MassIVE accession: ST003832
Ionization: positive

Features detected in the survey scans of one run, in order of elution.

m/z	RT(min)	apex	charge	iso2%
570.183	5.57	2.5e5	1	-
340.104	5.57	7.5e4	-	-
336.109	5.57	5.2e4	-	-
163.133	5.57	5.0e4	-	-
152.071	5.57	5.0e4	-	-
540.173	5.57	4.8e4	-	-
236.064	5.57	4.5e4	-	-
551.210	5.57	4.4e4	-	-
311.073	5.57	3.5e4	-	-
127.073	5.59	7.4e4	-	-
155.045	5.59	6.9e4	-	-
608.229	5.59	4.9e4	-	-
451.136	5.59	4.8e4	-	-
414.068	5.59	4.8e4	-	-
103.955	5.59	4.2e4	-	-
740.321	5.62	1.5e5	-	-
733.302	5.62	1.4e5	-	-
495.186	5.62	8.4e4	-	-
227.139	5.62	6.0e4	-	-
441.139	5.62	5.6e4	-	-
354.066	5.62	3.7e4	-	-
496.183	5.64	3.1e5	-	-
268.172	5.64	1.5e5	-	-
447.091	5.64	6.5e4	-	-
454.172	5.64	6.0e4	-	-
152.047	5.64	5.6e4	-	-
155.107	5.64	5.4e4	-	-
395.173	5.64	5.2e4	-	-
631.208	5.64	5.0e4	-	-
511.028	5.64	4.9e4	-	-
503.200	5.67	1.7e5	-	-
139.162	5.67	6.7e4	-	-
125.090	5.67	5.4e4	-	-
595.211	5.67	4.8e4	-	-
555.207	5.67	4.3e4	-	-
556.204	5.69	1.6e5	1	-
577.200	5.69	1.4e5	-	-
338.155	5.69	8.7e4	-	-
502.203	5.69	7.7e4	-	-
610.175	5.69	5.8e4	-	-
741.324	5.69	5.1e4	-	-
175.090	5.69	4.7e4	-	-
180.095	5.69	4.4e4	-	-
739.323	5.69	4.3e4	-	-
394.170	5.72	2.8e5	-	-
261.155	5.72	2.5e5	-	-
250.092	5.72	1.9e5	-	-
139.125	5.72	1.4e5	-	-
139.124	5.72	1.3e5	-	-
370.233	5.72	1.2e5	-	-
563.221	5.72	1.1e5	-	-
624.191	5.72	9.6e4	-	-
510.162	5.72	8.9e4	-	-
497.187	5.72	7.5e4	-	-
478.155	5.72	7.2e4	-	-
140.125	5.72	6.9e4	-	-
145.050	5.72	6.8e4	-	-
719.287	5.72	5.6e4	-	-
721.505	5.72	5.5e4	-	-
160.060	5.72	5.1e4	-	-
80.049	5.72	4.5e4	-	-
231.097	5.74	3.5e5	-	-
401.187	5.74	1.8e5	-	-
138.122	5.74	1.4e5	-	-
482.167	5.74	7.3e4	-	-
468.134	5.74	5.1e4	-	-
187.181	5.74	4.5e4	-	-
489.184	5.74	4.4e4	-	-
163.076	5.74	4.1e4	-	-
310.163	5.74	3.8e4	-	-
217.071	5.74	3.5e4	-	-
245.065	5.77	3.2e5	-	-
91.107	5.77	1.3e5	-	-
588.194	5.77	7.7e4	-	-
726.305	5.77	5.5e4	-	-
187.108	5.77	3.9e4	-	-
427.166	5.79	2.9e5	1	-
132.097	5.79	1.7e5	-	-
208.064	5.79	1.3e5	-	-
173.128	5.79	1.2e5	-	-
180.146	5.79	1.1e5	-	-
354.139	5.79	1.1e5	-	-
421.153	5.79	1.1e5	-	-
132.109	5.79	1.0e5	-	-
141.123	5.79	9.4e4	-	-
350.088	5.79	8.2e4	-	-
452.175	5.79	7.1e4	-	-
377.250	5.79	7.0e4	-	-
339.139	5.79	6.0e4	-	-
361.156	5.79	5.8e4	-	-
312.171	5.79	5.8e4	-	-
517.180	5.79	4.5e4	-	-
259.092	5.82	8.9e4	-	-
721.267	5.82	8.0e4	-	-
134.118	5.82	6.5e4	-	-
554.152	5.82	5.5e4	-	-
485.172	5.82	4.8e4	-	-
152.043	5.82	4.6e4	-	-
216.087	5.84	1.6e5	-	-
348.161	5.84	8.5e4	-	-
121.084	5.84	5.8e4	-	-
280.102	5.84	5.1e4	-	-
308.117	5.87	2.0e5	-	-
368.099	5.87	1.9e5	-	-
240.071	5.87	1.4e5	-	-
275.087	5.87	1.4e5	-	-
278.104	5.87	1.3e5	-	-
323.144	5.87	8.3e4	-	-
237.196	5.87	7.1e4	-	-
129.077	5.87	6.7e4	-	-
145.061	5.87	6.0e4	-	-
338.134	5.87	6.0e4	-	-
501.063	5.87	5.7e4	-	-
320.108	5.87	5.6e4	-	-
439.108	5.87	4.6e4	-	-
146.118	5.87	4.1e4	-	-
296.131	5.87	3.9e4	-	-
747.607	5.87	3.9e4	-	-
231.109	5.89	3.2e5	-	-
195.038	5.89	2.2e5	-	-
131.082	5.89	2.0e5	-	-
156.065	5.89	1.4e5	-	-
174.059	5.89	1.2e5	-	-
185.165	5.89	1.0e5	-	-
134.109	5.89	6.3e4	-	-
276.119	5.89	6.3e4	-	-
415.028	5.89	6.2e4	-	-
142.050	5.89	6.0e4	-	-
475.129	5.89	5.7e4	-	-
320.078	5.89	5.7e4	-	-
467.021	5.89	5.6e4	-	-
114.055	5.89	4.9e4	-	-
215.103	5.89	4.9e4	-	-
189.113	5.89	4.7e4	-	-
393.121	5.89	4.4e4	-	-
572.162	5.92	1.7e5	-	-
440.084	5.92	1.2e5	-	-
166.071	5.92	8.6e4	-	-
245.095	5.92	8.4e4	-	-
144.081	5.92	8.1e4	-	-
213.087	5.92	8.1e4	-	-
559.149	5.92	7.8e4	-	-
198.104	5.92	7.4e4	-	-
418.140	5.92	7.3e4	-	-
542.116	5.92	6.6e4	-	-
324.092	5.92	6.6e4	-	-
156.029	5.92	6.5e4	-	-
85.028	5.92	6.1e4	-	-
544.168	5.92	5.9e4	-	-
99.055	5.92	5.9e4	-	-
281.134	5.92	5.8e4	-	-
260.076	5.92	4.9e4	-	-
298.113	5.92	4.8e4	-	-
443.060	5.92	4.5e4	-	-
183.076	5.92	4.3e4	-	-
202.107	5.92	4.3e4	-	-
383.217	5.92	3.9e4	-	-
210.061	5.94	1.7e5	-	-
146.060	5.94	1.5e5	-	-
377.145	5.94	1.2e5	-	-
159.092	5.94	9.5e4	-	-
217.118	5.94	6.1e4	-	-
164.092	5.94	6.0e4	-	-
215.139	5.94	5.7e4	-	-
557.150	5.94	5.4e4	-	-
245.076	5.94	5.3e4	-	-
168.066	5.94	5.1e4	-	-
493.145	5.94	4.5e4	-	-
178.071	5.94	3.9e4	-	-
408.113	5.96	3.7e5	-	-
328.120	5.96	3.0e5	-	-
224.076	5.96	2.8e5	-	-
90.055	5.96	2.4e5	-	-
156.021	5.96	7.5e4	-	-
151.057	5.96	6.1e4	-	-
274.103	5.96	4.6e4	-	-
208.154	5.96	4.1e4	-	-
362.107	5.96	3.8e4	-	-
392.118	5.99	2.4e5	-	-
322.106	5.99	1.8e5	-	-
135.028	5.99	1.7e5	-	-
382.133	5.99	1.6e5	-	-
444.120	5.99	1.2e5	-	-
215.131	5.99	9.3e4	-	-
107.065	5.99	9.1e4	-	-
215.066	5.99	8.9e4	-	-
445.039	5.99	5.9e4	-	-
150.065	5.99	5.3e4	-	-
152.063	5.99	5.2e4	-	-
512.105	5.99	4.5e4	-	-
435.080	5.99	4.2e4	-	-
229.199	5.99	4.1e4	-	-
597.174	5.99	4.1e4	-	-
400.243	5.99	4.1e4	-	-
156.078	6.01	1.3e5	-	-
294.081	6.01	1.1e5	-	-
440.139	6.01	5.0e4	-	-
120.031	6.01	3.7e4	-	-
72.044	6.04	2.3e5	-	-
615.183	6.04	1.4e5	-	-
